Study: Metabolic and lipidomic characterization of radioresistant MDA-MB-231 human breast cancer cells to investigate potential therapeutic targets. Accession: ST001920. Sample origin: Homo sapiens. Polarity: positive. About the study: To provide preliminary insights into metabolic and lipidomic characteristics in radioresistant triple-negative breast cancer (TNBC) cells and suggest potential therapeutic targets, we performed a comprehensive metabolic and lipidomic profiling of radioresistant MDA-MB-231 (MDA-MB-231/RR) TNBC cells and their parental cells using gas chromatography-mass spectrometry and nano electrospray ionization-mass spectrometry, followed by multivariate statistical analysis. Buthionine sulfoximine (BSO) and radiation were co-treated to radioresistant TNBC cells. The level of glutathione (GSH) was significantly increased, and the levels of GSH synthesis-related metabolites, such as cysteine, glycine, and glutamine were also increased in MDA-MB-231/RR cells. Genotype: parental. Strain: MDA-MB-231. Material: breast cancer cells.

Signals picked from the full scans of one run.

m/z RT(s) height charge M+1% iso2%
790.0 22 2.3e4 - - -
522.7 22 1.4e4 - - -
706.5 22 2.0e4 - - -
794.4 22 1.6e4 - - -
598.7 22 1.6e4 - - -
590.7 22 1.5e4 - - -
1014.3 22 1.7e4 - - -
821.5 22 1.5e4 - - -
815.4 22 1.5e4 - - -
784.9 22 2.7e4 - - -
785.6 22 2.6e4 - - -
1014.4 22 1.9e4 - - -
1040.3 22 1.6e4 - - -
1035.4 22 1.5e4 - - -
578.4 22 3.1e4 - - -
816.1 22 2.1e4 - - -
790.3 22 1.8e4 - - -
600.5 22 1.5e4 - - -
617.4 22 1.4e4 - - -
821.0 23 2.2e4 - - -
832.9 23 1.7e4 - - -
615.3 23 1.5e4 - - -
805.0 23 2.2e4 - - -
595.8 23 2.0e4 - - -
784.8 23 3.0e4 - - -
820.5 23 2.6e4 - - -
718.5 23 2.3e4 - - -
748.4 23 1.9e4 1 56 -
623.1 23 1.4e4 - - -
610.5 23 3.0e4 - - -
805.1 23 2.6e4 - - -
810.7 23 2.4e4 - - -
608.4 23 2.3e4 - - -
624.9 23 2.3e4 - - -
783.5 23 2.0e4 - - -
703.5 23 1.8e4 1 62 -
614.8 23 1.8e4 1 61 -
639.8 23 1.6e4 - - -
746.1 23 1.6e4 - - -
532.3 23 1.6e4 - - -
812.5 23 1.6e4 - - -
644.1 23 1.6e4 1 66 -
763.4 23 1.5e4 - - -
564.2 23 2.4e4 1 59 -
610.0 23 2.3e4 - - -
595.8 23 2.2e4 - - -
562.7 23 2.1e4 - - -
508.6 23 2.1e4 - - -
706.6 23 2.1e4 1 71 -
532.1 23 2.0e4 1 49 -
814.4 23 1.9e4 - - -
1008.4 23 1.8e4 - - -
704.4 23 1.8e4 - - -
744.5 23 1.8e4 - - -
1035.1 23 1.8e4 - - -
1039.4 23 1.8e4 - - -
704.3 23 1.7e4 - - -
754.5 23 1.6e4 - - -
790.5 23 1.6e4 - - -
579.9 23 1.6e4 - - -
1169.3 23 1.5e4 1 72 -
773.4 23 1.5e4 - - -
690.4 23 1.4e4 - - -
1010.1 23 2.8e4 - - -
578.1 23 2.7e4 - - -
577.3 23 2.4e4 - - -
1014.1 23 2.2e4 - - -
684.1 23 2.1e4 - - -
617.0 23 2.0e4 - - -
821.2 23 2.0e4 - - -
590.8 23 1.7e4 - - -
633.0 23 1.7e4 - - -
625.4 23 1.7e4 - - -
624.4 23 1.5e4 - - -
1036.9 23 1.5e4 1 87 -
778.5 23 1.5e4 1 59 -
734.0 24 1.6e4 - - -
705.3 24 1.5e4 - - -
618.0 24 1.4e4 - - -
805.5 24 1.6e4 - - -
585.0 24 2.2e4 - - -
806.4 24 1.6e4 - - -
796.5 24 1.6e4 - - -
774.5 24 2.0e4 - - -
791.3 24 1.4e4 - - -
1042.9 24 1.6e4 - - -
1027.3 24 1.5e4 - - -
535.1 24 1.4e4 - - -
627.0 25 3.0e4 - - -
817.1 25 2.7e4 - - -
1036.2 25 1.7e4 - - -
564.6 25 1.7e4 - - -
616.2 25 1.7e4 - - -
748.5 25 1.7e4 - - -
830.1 25 1.5e4 - - -
1070.2 25 1.5e4 - - -
719.5 25 1.5e4 - - -
795.4 25 1.5e4 - - -
810.5 25 3.0e4 - - -
1009.1 25 2.8e4 1 96 -
808.5 25 2.1e4 - - -
792.3 25 2.1e4 1 61 -
806.4 25 1.7e4 1 68 -
836.3 25 1.5e4 - - -
628.4 25 1.5e4 - - -
1168.2 25 1.5e4 1 84 -
1058.7 25 1.4e4 - - -
1015.5 25 1.4e4 - - -
734.5 25 3.1e4 - - -
703.5 25 2.7e4 - - -
818.1 25 2.6e4 - - -
719.9 25 2.4e4 - - -
758.0 25 2.2e4 - - -
608.0 25 2.2e4 - - -
985.5 25 2.2e4 1 99 -
623.6 25 1.9e4 - - -
625.2 25 1.9e4 - - -
685.1 25 1.7e4 - - -
598.5 25 1.7e4 - - -
832.0 25 1.7e4 - - -
793.4 25 1.7e4 - - -
812.6 25 1.6e4 - - -
791.0 25 1.6e4 - - -
680.0 25 1.4e4 - - -
762.6 25 2.6e4 - - -
564.2 25 2.3e4 - - -
834.7 25 1.9e4 - - -
985.4 25 1.8e4 - - -
730.3 25 1.6e4 - - -
1016.7 25 1.6e4 - - -
734.1 25 1.5e4 - - -
1056.7 25 1.5e4 1 83 -
576.7 25 2.7e4 - - -
794.6 25 2.1e4 - - -
783.5 25 2.1e4 - - -
810.5 25 2.0e4 - - -
896.4 25 2.0e4 1 55 -
777.3 25 1.8e4 - - -
834.3 25 1.8e4 - - -
537.1 25 1.6e4 - - -
822.3 25 1.6e4 - - -
1070.4 25 1.5e4 - - -
746.8 25 2.2e4 - - -
686.1 25 1.9e4 - - -
579.4 25 1.9e4 - - -
641.6 25 1.6e4 - - -
772.5 25 1.5e4 - - -
688.0 25 1.5e4 - - -
1031.6 25 1.5e4 - - -
1014.1 25 2.5e4 - - -
809.3 25 2.2e4 - - -
808.6 25 2.2e4 - - -
746.2 25 2.0e4 - - -
522.4 25 1.6e4 - - -
841.1 25 1.5e4 - - -
686.9 25 1.5e4 - - -
733.5 25 3.1e4 - - -
577.8 25 2.4e4 - - -
833.1 25 2.4e4 - - -
792.5 25 2.0e4 - - -
772.8 25 2.0e4 - - -
813.7 25 1.6e4 - - -
730.6 25 1.6e4 - - -
763.5 25 1.6e4 - - -
797.2 25 1.5e4 - - -
611.3 25 3.0e4 - - -
895.6 25 2.9e4 - - -
564.2 25 2.4e4 - - -
684.0 25 2.0e4 - - -
809.0 25 1.8e4 - - -
821.6 25 1.7e4 - - -
640.9 25 1.6e4 - - -
590.8 25 1.6e4 - - -
598.4 25 1.5e4 - - -
780.5 25 1.5e4 - - -
633.2 25 1.5e4 - - -
782.3 26 2.4e4 - - -
706.5 26 2.3e4 - - -
834.8 26 2.2e4 1 75 -
1019.7 26 2.1e4 - - -
815.2 26 2.0e4 - - -
768.3 26 1.9e4 - - -
685.1 26 1.7e4 - - -
1035.6 26 1.6e4 - - -
623.1 26 1.5e4 - - -
782.6 26 2.9e4 - - -
592.8 26 2.8e4 - - -
832.6 26 2.1e4 - - -
814.7 26 2.0e4 - - -
615.0 26 1.9e4 - - -
796.2 26 1.9e4 - - -
642.4 26 1.7e4 - - -
580.5 26 1.5e4 - - -
759.1 26 2.9e4 - - -
820.4 26 2.9e4 - - -
817.3 26 2.5e4 - - -
896.2 26 2.2e4 - - -
1168.4 26 2.0e4 - - -
832.3 26 1.6e4 - - -
1072.8 26 1.5e4 - - -
